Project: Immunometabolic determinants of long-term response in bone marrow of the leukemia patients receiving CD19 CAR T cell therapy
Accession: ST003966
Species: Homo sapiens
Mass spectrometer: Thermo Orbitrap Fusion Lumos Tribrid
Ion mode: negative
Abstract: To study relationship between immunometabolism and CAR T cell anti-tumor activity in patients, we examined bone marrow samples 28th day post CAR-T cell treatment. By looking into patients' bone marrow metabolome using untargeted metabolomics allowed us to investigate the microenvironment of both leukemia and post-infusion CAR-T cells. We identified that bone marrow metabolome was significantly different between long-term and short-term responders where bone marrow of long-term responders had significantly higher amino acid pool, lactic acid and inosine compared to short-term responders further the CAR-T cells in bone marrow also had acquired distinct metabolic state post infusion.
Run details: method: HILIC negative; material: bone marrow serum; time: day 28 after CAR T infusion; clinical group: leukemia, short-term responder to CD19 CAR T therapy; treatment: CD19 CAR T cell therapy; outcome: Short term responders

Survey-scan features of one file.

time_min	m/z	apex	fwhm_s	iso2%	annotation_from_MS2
10.43	112.9856	4.8e6	3	-
10.50	112.9856	5.6e6	17	-
10.63	112.9856	5.5e6	5	-
10.76	112.9856	5.4e6	10	-
11.02	112.9856	5.3e6	15	-
11.05	217.0029	6.6e6	61	1
11.34	112.9855	5.7e6	15	-
11.37	89.0244	5.7e6	30	-	C3H5O3-
11.49	112.9855	6.3e6	9	-
11.49	89.0246	5.5e6	2	-	C3H5O3-
11.71	89.0245	5.2e6	3	-	C3H5O3-
11.74	112.9856	6.6e6	15	-
11.84	89.0244	5.8e6	9	-	C3H5O3-
11.87	112.9855	6.8e6	9	-
11.90	89.0244	5.6e6	4	-	C3H5O3-
11.93	112.9856	6.5e6	4	-
11.97	89.0244	5.6e6	7	-	C3H5O3-
12.03	89.0244	5.2e6	9	-	C3H5O3-
12.04	112.9856	6.8e6	7	-
12.11	112.9856	6.6e6	5	-
12.22	112.9856	6.6e6	8	-
12.33	89.0244	5.0e6	11	-	C3H5O3-
12.37	112.9856	6.5e6	12	-
12.46	89.0244	4.9e6	8	-	C3H5O3-
12.48	112.9858	6.1e6	2	-
12.66	116.9287	1.4e6	2	-
12.67	112.9856	6.8e6	13	-
12.69	116.9285	1.5e6	4	-
12.72	116.9287	1.4e6	2	-
12.74	112.9856	6.6e6	5	-
12.80	112.9856	6.4e6	5	-
12.82	89.0246	4.2e6	2	-	C3H5O3-
12.82	116.9287	1.7e6	2	-
12.84	116.9285	1.8e6	2	-
12.87	116.9285	1.8e6	4	-
12.93	116.9285	1.8e6	7	-
12.94	112.9856	6.6e6	9	-
13.00	89.0244	4.0e6	7	-	C3H5O3-
13.02	112.9856	6.5e6	4	-
13.09	116.9285	2.1e6	19	-
13.12	112.9856	7.0e6	12	-
13.15	89.0246	3.7e6	2	-	C3H5O3-
13.33	116.9287	1.8e6	2	-
13.38	232.9247	2.0e6	126	-
13.59	112.9856	7.1e6	40	-
13.87	89.0246	3.3e6	2	-	C3H5O3-
13.91	116.9285	1.7e6	11	-
14.07	116.9285	1.7e6	6	-
14.12	116.9287	1.5e6	2	-
14.19	112.9858	7.1e6	2	-
14.38	255.2329	3.0e6	187	-
14.46	89.0246	3.0e6	3	-	C3H5O3-
14.48	116.9287	1.5e6	2	-
14.53	116.9285	1.7e6	5	-
14.59	116.9287	1.6e6	2	-
14.63	112.9859	7.3e6	2	-
14.66	283.2642	3.7e6	147	-
14.67	89.0244	3.2e6	24	-	C3H5O3-
14.69	116.9287	1.7e6	3	-
14.83	112.9859	7.9e6	2	-
14.83	116.9287	1.6e6	2	-
14.93	112.9857	8.6e6	9	-
14.93	293.1759	2.3e6	112	-	C17H25O4-
14.96	287.9942	5.7e6	39	-
14.96	311.1687	2.3e6	104	-	C17H27O3S-
14.96	116.9285	1.8e6	10	-
14.96	325.1844	1.8e6	108	-	C18H29O3S-
14.98	112.9858	8.6e6	2	-
